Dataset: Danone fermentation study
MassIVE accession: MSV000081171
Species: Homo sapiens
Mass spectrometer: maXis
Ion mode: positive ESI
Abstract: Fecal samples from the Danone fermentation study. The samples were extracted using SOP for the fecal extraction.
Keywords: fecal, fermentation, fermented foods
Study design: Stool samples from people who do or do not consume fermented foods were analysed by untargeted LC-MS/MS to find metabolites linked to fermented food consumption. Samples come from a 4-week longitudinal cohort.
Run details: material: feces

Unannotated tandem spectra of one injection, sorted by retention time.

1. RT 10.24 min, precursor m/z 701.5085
low (0-5%): [540.9081 / 672.1011]
mid (5-25%): [327.2223 / 337.1064 / 365.1350 / 419.2511 / 420.2599 / 698.4430 / 698.4964 / 699.4630 / 699.5579 / 699.9721]
high (25-60%): [698.9618]
top (60-100%): [701.5070]

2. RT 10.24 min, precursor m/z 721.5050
low (0-5%): [496.2631 / 664.4520 / 676.4962 / 685.3281 / 719.5109 / 719.5696]
mid (5-25%): [495.2651 / 551.3297 / 607.3983 / 663.4556 / 675.4980 / 686.4445]
high (25-60%): [721.5020]
top (60-100%): [685.4342]

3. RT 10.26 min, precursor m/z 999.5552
low (0-5%): [337.0407 / 339.1075 / 687.4448]
mid (5-25%): [338.1105 / 685.4349 / 686.4421]
top (60-100%): [337.1054]

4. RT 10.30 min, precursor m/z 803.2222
low (0-5%): [101.0987 / 117.0907 / 233.1772 / 380.2476 / 448.2902 / 496.3256 / 621.4272 / 795.5549 / 795.9051 / 800.5795 / 800.8860]
mid (5-25%): [801.2369 / 801.5709]
top (60-100%): [803.2202]

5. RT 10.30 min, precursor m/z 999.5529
low (0-5%): [339.1121]
mid (5-25%): [338.1078 / 685.4410 / 686.4360]
top (60-100%): [337.1040]

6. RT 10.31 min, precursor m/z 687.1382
low (0-5%): [117.0909 / 175.1341 / 247.8291 / 305.8719 / 389.2526 / 409.2669 / 447.2976 / 496.3347 / 505.3317 / 621.4213 / 679.4630 / 685.1537]
top (60-100%): [685.4366 / 687.1385]

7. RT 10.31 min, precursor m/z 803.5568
low (0-5%): [525.3564 / 795.8920 / 801.6572]
mid (5-25%): [117.0918 / 186.1276 / 467.3076 / 737.5010 / 795.5527 / 800.5881 / 800.9017 / 801.2313 / 801.9005]
high (25-60%): [801.5713]
top (60-100%): [803.5565]

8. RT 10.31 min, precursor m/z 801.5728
high (25-60%): [117.0912 / 157.1226 / 409.2740 / 438.2941 / 447.2978 / 467.8091 / 496.8360 / 505.3350 / 525.3475 / 554.3651 / 621.4186 / 737.5015 / 799.5722]
top (60-100%): [801.5639]

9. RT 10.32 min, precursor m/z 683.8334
high (25-60%): [267.1769 / 305.8739 / 467.8143 / 495.2703 / 496.3285 / 505.3341]
top (60-100%): [117.0902 / 233.1740 / 389.2493 / 409.2706 / 438.2859 / 447.2920 / 621.4172 / 679.4579]

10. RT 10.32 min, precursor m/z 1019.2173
low (0-5%): [563.3801 / 621.4191 / 679.4644 / 737.5100 / 795.5437 / 911.6322 / 912.6259 / 1015.2090 / 1015.7141]
mid (5-25%): [1016.2275 / 1016.7372 / 1017.2374 / 1017.6865]
top (60-100%): [1019.2108]

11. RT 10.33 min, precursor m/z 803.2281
low (0-5%): [175.1331 / 389.2560 / 467.8078 / 525.3413 / 554.3755 / 583.3930 / 679.4694 / 795.5504 / 800.5568]
mid (5-25%): [438.2937 / 800.8917 / 801.2383 / 801.5668]
top (60-100%): [803.2252]

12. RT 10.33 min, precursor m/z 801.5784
high (25-60%): [409.2726 / 505.3474 / 641.9373 / 799.2262 / 799.9203]
top (60-100%): [87.0436 / 389.2497 / 438.2843 / 554.3760 / 621.4057 / 679.4699 / 795.5429 / 797.5271 / 799.5416]

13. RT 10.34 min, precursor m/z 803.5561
low (0-5%): [117.0908 / 344.9055 / 389.2519 / 496.3360 / 496.8298 / 525.8652 / 796.5392]
mid (5-25%): [795.5486 / 800.5619 / 800.8895 / 801.2382 / 801.9057]
high (25-60%): [801.5706]
top (60-100%): [803.5538]

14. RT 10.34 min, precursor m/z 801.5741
mid (5-25%): [99.0790 / 117.0882 / 438.2931 / 447.2939 / 679.4698]
high (25-60%): [87.0419 / 389.2535 / 409.2659 / 467.3085 / 737.5012 / 795.5434 / 799.5468 / 799.5947]
top (60-100%): [801.5637]

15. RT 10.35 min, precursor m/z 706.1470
mid (5-25%): [81.0306 / 117.0910 / 366.1350 / 447.2962 / 687.4608 / 687.7990 / 702.5167 / 703.8214 / 704.1554 / 704.4755]
high (25-60%): [686.8076 / 687.1437]
top (60-100%): [365.1385 / 706.1484]

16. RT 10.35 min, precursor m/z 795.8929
mid (5-25%): [101.0958 / 273.1815 / 447.2912 / 467.3080 / 525.3565 / 583.3969 / 583.8976 / 747.4923 / 748.5048]
high (25-60%): [117.0900 / 409.2701 / 496.3316 / 554.3704]
top (60-100%): [793.4920]

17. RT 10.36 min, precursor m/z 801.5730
mid (5-25%): [409.2664 / 583.3976 / 621.4223 / 795.8987 / 796.2588 / 799.5853 / 799.9244]
high (25-60%): [99.0808 / 331.2077 / 496.3302 / 554.3740 / 737.4944 / 795.5495]
top (60-100%): [801.5743]

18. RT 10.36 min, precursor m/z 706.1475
mid (5-25%): [87.0432 / 117.0915 / 186.1263 / 687.4648 / 687.8433 / 703.5097 / 703.5715 / 704.1554 / 704.4725]
high (25-60%): [366.1436 / 686.8049 / 687.1350]
top (60-100%): [365.1383 / 706.1500]

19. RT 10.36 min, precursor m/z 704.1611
mid (5-25%): [99.0816 / 117.0909 / 157.1223 / 186.1237 / 235.1676 / 267.1835 / 366.1372 / 647.3965 / 686.8089 / 701.4977 / 701.9934 / 702.5094 / 704.1535]
top (60-100%): [365.1387]

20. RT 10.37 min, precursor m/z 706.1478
mid (5-25%): [81.0305 / 365.0879 / 366.1416 / 686.8149 / 687.1380 / 687.4697 / 687.8044 / 702.4958 / 703.5050 / 703.8198 / 704.1580 / 704.4922]
high (25-60%): [365.1370]
top (60-100%): [706.1458]

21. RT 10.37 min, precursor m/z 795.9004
mid (5-25%): [99.0817 / 117.0930 / 267.1757 / 305.8721 / 409.2635 / 554.3725 / 747.4904]
high (25-60%): [175.1349 / 438.2921 / 447.2908 / 496.3287 / 525.3494 / 679.4612]
top (60-100%): [793.4951]

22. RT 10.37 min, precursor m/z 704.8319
mid (5-25%): [115.0743 / 366.1366 / 389.2470 / 485.3444 / 505.3334 / 661.4477 / 679.4620 / 686.7993 / 687.1461 / 699.1526 / 701.5068 / 702.5141 / 704.8306]
top (60-100%): [365.1360]

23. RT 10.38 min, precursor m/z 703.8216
mid (5-25%): [81.0302 / 87.0447 / 159.1405 / 175.1311 / 235.1674 / 447.3117 / 563.3558 / 679.4592 / 687.1404 / 699.9899 / 701.4101 / 701.4755 / 703.8227]
top (60-100%): [365.1374]

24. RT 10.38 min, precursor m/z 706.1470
low (0-5%): [115.0732]
mid (5-25%): [87.0437 / 117.0920 / 186.1243 / 366.1391 / 686.8035 / 687.1393 / 687.4660 / 703.5632 / 703.8223 / 704.1566 / 704.4925]
high (25-60%): [365.1352]
top (60-100%): [706.1464]

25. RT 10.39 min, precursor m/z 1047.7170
mid (5-25%): [262.1740 / 294.9468 / 388.2499 / 747.7540 / 939.6262 / 997.7279 / 1019.2306 / 1044.2346 / 1044.3920 / 1044.5659 / 1045.2252 / 1045.7574]
high (25-60%): [1044.7369]
top (60-100%): [1047.7175]

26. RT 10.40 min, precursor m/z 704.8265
mid (5-25%): [186.1289 / 229.1426 / 244.1646 / 267.1745 / 366.1403 / 409.2649 / 438.2872 / 525.8546 / 563.3827 / 686.7994 / 687.1259 / 704.8243]
high (25-60%): [87.0431]
top (60-100%): [365.1341]

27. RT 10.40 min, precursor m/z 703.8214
mid (5-25%): [81.0331 / 87.0433 / 175.1340 / 247.8347 / 273.1977 / 306.2137 / 487.3246 / 679.4596 / 686.8032 / 690.4558 / 700.4717]
high (25-60%): [117.0904 / 703.8256]
top (60-100%): [365.1363]

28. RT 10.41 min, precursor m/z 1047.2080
low (0-5%): [795.5394 / 835.5932]
mid (5-25%): [81.0298 / 87.0429 / 337.0999 / 911.6456 / 1018.7210 / 1019.2096 / 1023.6915 / 1024.2032 / 1044.2177 / 1044.7240 / 1045.2355]
top (60-100%): [1047.2084]

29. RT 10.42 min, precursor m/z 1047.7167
mid (5-25%): [87.0452 / 233.1800 / 389.2518 / 961.1586 / 1017.6660 / 1019.2149 / 1024.1785 / 1024.6947 / 1044.2386 / 1044.7443 / 1045.2550 / 1045.7504 / 1046.1193]
top (60-100%): [1047.7134]

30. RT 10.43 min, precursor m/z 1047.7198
low (0-5%): [81.0297 / 203.1201 / 399.2268 / 679.4612 / 795.5363 / 1044.9768]
mid (5-25%): [87.0445 / 1023.7016 / 1024.2198 / 1044.2352 / 1044.7305 / 1045.2362 / 1045.7518]
top (60-100%): [1047.7166]

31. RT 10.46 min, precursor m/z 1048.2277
low (0-5%): [737.4952 / 994.6783 / 1024.6968 / 1025.1973]
mid (5-25%): [87.0439 / 1023.7004 / 1024.2107 / 1044.2211 / 1044.7319 / 1045.2428 / 1045.7567 / 1046.2504]
top (60-100%): [1046.7041 / 1048.2284]

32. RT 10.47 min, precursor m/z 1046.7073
low (0-5%): [447.2953 / 854.5797 / 912.6340 / 1024.1783 / 1024.2020 / 1024.6959 / 1042.7571 / 1045.1438]
mid (5-25%): [81.0308 / 87.0443 / 1023.6805 / 1044.2286]
high (25-60%): [1044.7253]
top (60-100%): [1046.7067]

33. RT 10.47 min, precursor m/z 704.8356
mid (5-25%): [186.1224 / 267.1820 / 325.2221 / 505.3448 / 563.3774 / 621.4180 / 702.5007]
high (25-60%): [81.0310 / 87.0436 / 117.0921 / 229.1449 / 447.2997]
top (60-100%): [365.1363 / 704.8284]

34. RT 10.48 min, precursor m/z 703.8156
high (25-60%): [175.1308 / 389.2540 / 447.2890 / 467.3056 / 525.3588 / 525.8560 / 563.3782 / 679.4630 / 700.4872]
top (60-100%): [81.0295 / 87.0437 / 117.0906 / 365.1368 / 703.8194]

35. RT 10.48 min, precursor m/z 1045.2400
mid (5-25%): [81.0302 / 475.2866 / 563.3750 / 621.4130 / 795.5436 / 853.5995 / 1024.1576 / 1043.2423]
high (25-60%): [99.0792 / 1023.6925 / 1024.2153 / 1042.2274]
top (60-100%): [87.0449 / 1045.2368]

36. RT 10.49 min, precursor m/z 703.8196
high (25-60%): [81.0326 / 175.1314 / 215.1472 / 233.1731 / 273.1872 / 305.8718 / 467.3100 / 496.3275 / 621.4189]
top (60-100%): [87.0428 / 365.1358 / 438.2898 / 679.4717 / 703.8167]

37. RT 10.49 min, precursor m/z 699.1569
high (25-60%): [157.1249 / 233.1743 / 244.1690 / 467.3134 / 559.5159 / 560.5184]
top (60-100%): [87.0442 / 186.1250 / 389.2543 / 438.2859 / 447.2952 / 696.1367 / 696.4665 / 696.8041]

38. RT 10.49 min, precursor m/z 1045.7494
mid (5-25%): [203.1268 / 622.4283 / 679.4495 / 795.5400 / 911.6308]
high (25-60%): [81.0304 / 87.0428 / 117.0921 / 737.5056 / 1023.7040 / 1024.2177 / 1024.7032]
top (60-100%): [1044.2311 / 1045.7490]

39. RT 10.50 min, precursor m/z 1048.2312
low (0-5%): [99.0817 / 203.1264 / 621.4149 / 795.5468 / 1024.2252 / 1024.7081]
mid (5-25%): [87.0434 / 1044.2286 / 1044.7257 / 1045.2504 / 1045.7555 / 1046.2545]
high (25-60%): [1046.7029]
top (60-100%): [1048.2271]

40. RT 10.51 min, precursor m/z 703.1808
high (25-60%): [99.0799 / 175.1338 / 233.1746 / 325.2196 / 447.2906 / 467.3128 / 621.4205 / 679.4523]
top (60-100%): [87.0443 / 117.0910 / 305.8741 / 365.1371 / 389.2504 / 438.2890]

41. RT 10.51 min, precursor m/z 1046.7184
low (0-5%): [233.1772 / 506.3317 / 621.4159 / 737.4966 / 1023.6851 / 1024.1932 / 1042.7808]
mid (5-25%): [87.0440 / 795.5332 / 1024.7053 / 1042.2484 / 1044.2205]
high (25-60%): [1044.7280]
top (60-100%): [1046.7061]

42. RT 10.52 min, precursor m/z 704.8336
mid (5-25%): [233.1761 / 305.8715 / 325.2204 / 447.2899 / 496.3343 / 505.3432 / 525.3528 / 621.4266]
high (25-60%): [87.0442 / 99.0804 / 117.0911 / 365.1360 / 679.4614]
top (60-100%): [704.8349]

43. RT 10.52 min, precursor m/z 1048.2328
low (0-5%): [87.0418 / 389.2565 / 447.2993 / 621.4213 / 679.4654 / 737.4982 / 795.5370 / 1044.2297]
mid (5-25%): [1044.7291 / 1045.2428 / 1045.7529 / 1046.2576]
high (25-60%): [1046.7054]
top (60-100%): [1048.2281]

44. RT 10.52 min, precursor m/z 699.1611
high (25-60%): [305.8709]
top (60-100%): [99.0793 / 117.0907 / 175.1324 / 233.1716 / 371.2383 / 389.2510 / 438.2926 / 447.2925 / 467.3065 / 505.3376 / 563.3730 / 679.4631 / 696.8038]

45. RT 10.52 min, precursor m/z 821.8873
mid (5-25%): [99.0818 / 101.0938 / 229.1432 / 706.4909 / 803.5527 / 803.8950 / 818.0792 / 819.0819 / 819.8962]
high (25-60%): [802.8903 / 803.2206 / 819.6507 / 820.2417]
top (60-100%): [821.8857]

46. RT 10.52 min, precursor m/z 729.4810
mid (5-25%): [687.4438 / 705.4673 / 705.7896 / 707.1490 / 725.5841 / 726.5053 / 726.5859]
high (25-60%): [686.4365 / 706.1398 / 706.8196 / 727.9754]
top (60-100%): [685.4359 / 706.4825 / 727.4777]

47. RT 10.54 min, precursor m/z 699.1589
top (60-100%): [99.0818 / 101.0964 / 117.0914 / 157.1231 / 175.1371 / 267.1766 / 302.2081 / 305.8742 / 331.2244 / 389.2492 / 409.2642 / 496.3326 / 505.3342 / 679.4555]

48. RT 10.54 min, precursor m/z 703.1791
high (25-60%): [305.8710 / 467.3079 / 554.3696]
top (60-100%): [117.0921 / 186.1246 / 267.1769 / 325.2184 / 365.1359 / 389.2534 / 447.2935 / 525.3540 / 621.4212 / 679.4611 / 699.4738]

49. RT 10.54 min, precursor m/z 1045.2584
mid (5-25%): [329.2109 / 680.4642 / 853.5752 / 911.6346 / 1042.7687 / 1043.2778]
high (25-60%): [87.0435 / 117.0911 / 679.4548 / 737.5140 / 738.5124 / 795.5359 / 1023.6927]
top (60-100%): [1045.2533]

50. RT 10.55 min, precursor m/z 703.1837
high (25-60%): [99.0793 / 267.1778 / 325.2191 / 383.2614 / 563.3764]
top (60-100%): [117.0911 / 175.1337 / 365.1370 / 409.2675 / 447.2957 / 467.3100 / 505.3393 / 621.4214 / 679.4696]

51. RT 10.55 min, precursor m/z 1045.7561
mid (5-25%): [87.0436 / 117.0933 / 175.1331 / 737.5067 / 1024.2209]
high (25-60%): [505.3376 / 621.4184 / 679.4592 / 738.5003 / 795.5496 / 853.5946 / 911.6288 / 1044.2347]
top (60-100%): [1045.7570]

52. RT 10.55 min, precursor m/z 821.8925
mid (5-25%): [87.0447 / 175.1331 / 475.2839 / 706.1385 / 706.4975 / 798.5815 / 818.5756 / 819.6533 / 820.2335]
high (25-60%): [802.9001 / 803.2237 / 803.5593 / 819.9073]
top (60-100%): [821.8875]

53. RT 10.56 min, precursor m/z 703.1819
high (25-60%): [175.1338 / 305.8729 / 496.3282 / 679.4647 / 699.1529 / 699.9883]
top (60-100%): [117.0913 / 365.1362 / 389.2491 / 409.2698 / 447.2961 / 467.3134 / 505.3340 / 621.4228]

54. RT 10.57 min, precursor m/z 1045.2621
mid (5-25%): [87.0454 / 99.0827 / 117.0959 / 389.2539 / 563.3777 / 621.4139 / 679.4589 / 795.5373 / 854.5846 / 1023.7172]
high (25-60%): [737.5049 / 853.5911 / 911.6234]
top (60-100%): [1045.2573]

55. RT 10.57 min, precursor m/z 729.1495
mid (5-25%): [687.4503 / 705.8003 / 725.4944 / 726.1718 / 726.4972]
high (25-60%): [686.4362 / 706.8245 / 707.1536 / 725.5876 / 725.8311]
top (60-100%): [685.4390 / 706.1515 / 706.4893 / 727.4783]

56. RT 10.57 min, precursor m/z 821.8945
mid (5-25%): [200.1203 / 566.4286 / 635.4415 / 802.9004 / 803.2227 / 803.5516 / 803.8962 / 806.5483 / 818.5960 / 819.6592 / 819.9142]
high (25-60%): [87.0444 / 820.2271]
top (60-100%): [821.8914]

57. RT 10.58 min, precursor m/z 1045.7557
mid (5-25%): [157.1102 / 273.1881 / 621.4365 / 679.4636 / 737.4948 / 795.5391 / 796.5476 / 911.6242 / 960.1473 / 969.6768 / 1042.7554]
high (25-60%): [853.5823 / 1044.2427]
top (60-100%): [1045.7632]

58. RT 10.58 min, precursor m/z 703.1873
high (25-60%): [99.0810 / 365.1365 / 389.2545 / 438.2944 / 467.3098 / 496.3346 / 525.3506 / 563.3774 / 621.4155]
top (60-100%): [117.0908 / 157.1216 / 247.8320 / 447.2949 / 679.4641]

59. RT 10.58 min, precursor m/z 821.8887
mid (5-25%): [87.0432 / 365.2193 / 565.4384 / 706.1612 / 793.5118 / 802.8812 / 803.2242 / 803.5402 / 803.9005 / 806.2229 / 818.6171 / 819.9066 / 820.2375]
top (60-100%): [821.8900]

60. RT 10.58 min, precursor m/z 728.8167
mid (5-25%): [687.4395 / 707.4836 / 725.5949 / 725.8239 / 726.0147 / 726.5920]
high (25-60%): [686.4405 / 706.8188 / 707.1509 / 725.1656 / 725.4937]
top (60-100%): [685.4348 / 706.1522 / 706.4864]

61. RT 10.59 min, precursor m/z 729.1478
mid (5-25%): [707.4962 / 725.5912 / 726.1599 / 726.4848]
high (25-60%): [686.4398 / 707.1525 / 725.1458 / 725.4876 / 725.8309 / 727.4694]
top (60-100%): [685.4402 / 706.1485 / 706.4824 / 706.8208]

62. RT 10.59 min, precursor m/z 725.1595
mid (5-25%): [87.0425 / 687.4537 / 707.1744 / 721.4534 / 721.5118 / 722.5179 / 723.1547]
high (25-60%): [706.4869 / 706.8123 / 723.5085]
top (60-100%): [685.4383 / 686.4419 / 706.1492 / 725.1534]

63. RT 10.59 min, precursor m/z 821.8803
mid (5-25%): [99.0817 / 117.0908 / 295.8580 / 371.2412 / 706.4912 / 706.8120 / 802.8968 / 803.5669 / 819.6481]
high (25-60%): [87.0433 / 803.2180 / 819.9052 / 820.2359]
top (60-100%): [821.8849]

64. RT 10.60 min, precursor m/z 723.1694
mid (5-25%): [87.0463 / 101.0956 / 706.4808 / 706.8218 / 720.5200 / 720.6066 / 720.8345]
high (25-60%): [686.4498 / 706.1503 / 719.5929 / 721.5111 / 721.5852 / 723.1614]
top (60-100%): [685.4402]

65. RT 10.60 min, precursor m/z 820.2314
high (25-60%): [115.0740 / 533.3013 / 685.4297 / 803.2212 / 806.8946 / 817.0478 / 817.2137 / 818.0695 / 818.2261]
top (60-100%): [87.0443 / 802.8912 / 816.5587 / 818.6053 / 820.2300]

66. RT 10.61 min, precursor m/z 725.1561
mid (5-25%): [87.0441 / 175.1271 / 722.5031 / 722.6269 / 723.1664 / 723.6091]
high (25-60%): [686.4408 / 706.1521 / 706.8149 / 707.1564 / 723.4990]
top (60-100%): [685.4349 / 706.4871 / 725.1566]

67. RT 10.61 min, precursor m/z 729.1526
mid (5-25%): [707.1644 / 707.5043 / 726.5017]
high (25-60%): [686.4395 / 706.1547 / 706.8221 / 725.1531 / 725.4932 / 725.5811 / 725.8249 / 726.1645]
top (60-100%): [685.4313 / 706.4895 / 727.4725]

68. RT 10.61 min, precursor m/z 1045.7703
high (25-60%): [87.0436 / 117.0907 / 505.3380 / 854.5790 / 969.6691]
top (60-100%): [175.1360 / 563.3755 / 679.4611 / 795.5426 / 796.5453 / 853.5926 / 911.6292 / 1043.2709 / 1044.2134]

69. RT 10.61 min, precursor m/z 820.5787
mid (5-25%): [87.0446 / 115.0769 / 203.1279 / 452.2932 / 705.4507 / 816.0444 / 817.0683 / 818.2351]
high (25-60%): [802.8884 / 803.2002 / 803.5427 / 816.5569 / 818.5848]
top (60-100%): [820.5706]

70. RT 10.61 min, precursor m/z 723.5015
mid (5-25%): [200.1295 / 203.1297 / 229.1403 / 588.5616 / 720.9586]
high (25-60%): [87.0443 / 621.4124 / 686.4437 / 706.4848 / 721.5080 / 721.6257 / 723.4921]
top (60-100%): [685.4360 / 706.1442]

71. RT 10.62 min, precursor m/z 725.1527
mid (5-25%): [686.4434 / 687.4479 / 706.1555 / 707.4874 / 721.4901 / 722.5236 / 723.1658 / 723.5027 / 723.6063]
high (25-60%): [87.0441 / 706.4897 / 706.8206]
top (60-100%): [685.4367 / 725.1572]

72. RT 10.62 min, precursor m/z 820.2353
mid (5-25%): [87.0462 / 101.0950 / 706.4811 / 803.5493 / 806.5482 / 817.0680 / 817.6522 / 818.2440 / 818.6261]
high (25-60%): [802.8898 / 816.0539 / 816.5601 / 818.5617]
top (60-100%): [820.2357]

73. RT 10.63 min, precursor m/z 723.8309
mid (5-25%): [81.0305 / 101.0974 / 283.2662 / 423.2717 / 589.5397 / 686.4510 / 687.4457 / 720.6281]
high (25-60%): [87.0446 / 706.1489 / 706.4952 / 721.4952 / 723.8322]
top (60-100%): [685.4338]

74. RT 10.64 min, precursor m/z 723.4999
mid (5-25%): [157.1229 / 316.2101 / 495.2873 / 687.4604 / 706.4880 / 720.9843]
high (25-60%): [87.0451 / 345.2399 / 686.4332 / 706.1545 / 721.4882 / 721.6146 / 723.4948]
top (60-100%): [685.4289]

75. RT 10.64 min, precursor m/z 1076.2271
mid (5-25%): [87.0442 / 102.0979 / 365.1363 / 671.5700 / 1046.6831 / 1047.7484 / 1053.2279 / 1053.8242 / 1072.2805 / 1072.7522 / 1073.2422 / 1074.2483]
high (25-60%): [1073.7606]
top (60-100%): [1076.2332]

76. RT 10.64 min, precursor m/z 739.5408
mid (5-25%): [99.0809 / 233.1766 / 426.2053 / 669.4398 / 673.5642 / 690.4476 / 735.4650 / 736.0889 / 737.6243]
high (25-60%): [672.5706 / 736.4516 / 737.4585 / 737.4998]
top (60-100%): [671.5577]

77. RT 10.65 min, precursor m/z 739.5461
mid (5-25%): [177.1231 / 425.2205 / 671.3675 / 671.4858 / 673.5637 / 689.4199 / 735.4861 / 737.8742]
high (25-60%): [736.4651 / 737.4581 / 737.5070 / 737.6384]
top (60-100%): [671.5607 / 672.5674]

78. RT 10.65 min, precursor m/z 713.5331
mid (5-25%): [87.0451 / 90.9756 / 524.3340 / 601.4260 / 645.4583 / 646.4990 / 647.5535 / 710.8141 / 711.1727 / 711.4885 / 711.5828 / 711.8099]
high (25-60%): [646.5466]
top (60-100%): [645.5430]

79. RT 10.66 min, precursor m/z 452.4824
mid (5-25%): [157.1216 / 158.0282 / 200.2014 / 204.9907 / 267.1137 / 365.1502 / 367.1443 / 383.0709 / 450.2047 / 450.2910]
top (60-100%): [452.4805]

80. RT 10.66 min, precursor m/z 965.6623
mid (5-25%): [157.1269 / 419.2053 / 613.4135 / 921.1456 / 921.6186 / 942.6396 / 960.6569 / 961.6690 / 961.8940 / 962.6149 / 962.6808 / 963.2095 / 963.6740]
top (60-100%): [965.6593]

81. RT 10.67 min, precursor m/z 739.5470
low (0-5%): [117.0937 / 330.2203 / 671.4530 / 738.0056]
mid (5-25%): [90.9766 / 673.5579 / 689.4509 / 735.4652 / 736.4707 / 737.4484 / 737.4880 / 737.6151]
high (25-60%): [672.5642]
top (60-100%): [671.5587]

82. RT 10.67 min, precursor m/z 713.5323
mid (5-25%): [87.0412 / 90.9762 / 99.0788 / 175.1278 / 258.1600 / 343.9036 / 441.2246 / 475.2758 / 496.3372 / 647.5467 / 708.1436 / 711.8023]
high (25-60%): [646.5478]
top (60-100%): [645.5426]

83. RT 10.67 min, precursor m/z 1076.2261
low (0-5%): [319.2111 / 1029.7316 / 1048.7388 / 1054.2096 / 1074.1733 / 1074.4156]
mid (5-25%): [87.0438 / 1047.7235 / 1048.2397 / 1073.2385 / 1073.3063 / 1073.7522 / 1074.2555]
top (60-100%): [1076.2294]

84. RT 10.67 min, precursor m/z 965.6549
mid (5-25%): [87.0455 / 99.0808 / 521.3579 / 930.6346 / 943.1710 / 961.1513 / 961.6578 / 962.1805 / 962.4139 / 962.6614 / 963.1916 / 963.6834 / 963.7433]
top (60-100%): [965.6636]

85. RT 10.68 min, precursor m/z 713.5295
low (0-5%): [115.0746]
mid (5-25%): [81.0316 / 285.8488 / 523.3389 / 645.4565 / 647.5403 / 708.4820 / 710.4730 / 710.8193 / 711.4802 / 711.6530 / 711.8201]
high (25-60%): [646.5466]
top (60-100%): [645.5406]

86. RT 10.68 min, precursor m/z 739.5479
low (0-5%): [157.1221]
mid (5-25%): [337.1088 / 622.4245 / 673.5652 / 690.4493 / 735.4440 / 736.5695 / 737.4728 / 737.5106 / 737.6657 / 737.9504]
high (25-60%): [672.5616 / 736.4554]
top (60-100%): [671.5610]

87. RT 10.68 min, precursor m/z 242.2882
mid (5-25%): [170.9974 / 182.8710 / 187.0120]
high (25-60%): [148.0084 / 175.0262]
top (60-100%): [85.1018]

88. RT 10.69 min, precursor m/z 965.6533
mid (5-25%): [157.1196 / 671.5564 / 821.9071 / 921.6177 / 942.6603 / 943.6640 / 961.6585 / 962.1603 / 962.6711 / 962.9133]
high (25-60%): [943.1663 / 961.1553 / 963.6896]
top (60-100%): [965.6583]

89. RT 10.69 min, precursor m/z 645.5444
mid (5-25%): [101.0735 / 200.1301 / 244.0355 / 247.8227 / 356.2074 / 450.8626 / 504.3269 / 642.7739 / 643.9694]
high (25-60%): [642.0844 / 643.4888]
top (60-100%): [337.1062 / 642.4471 / 645.5380]

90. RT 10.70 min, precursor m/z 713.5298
low (0-5%): [710.4899 / 713.5339]
mid (5-25%): [87.0443 / 90.9766 / 117.0903 / 157.1039 / 157.1208 / 215.1429 / 233.1699 / 646.4258 / 647.5531 / 711.4600]
high (25-60%): [646.5506]
top (60-100%): [645.5442]

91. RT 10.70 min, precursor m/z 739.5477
mid (5-25%): [225.1077 / 316.0244 / 428.2785 / 469.9851 / 570.0661 / 619.4196 / 673.5693 / 698.4678 / 736.4823 / 736.5529]
high (25-60%): [672.5617 / 735.4839 / 737.4629]
top (60-100%): [671.5609]
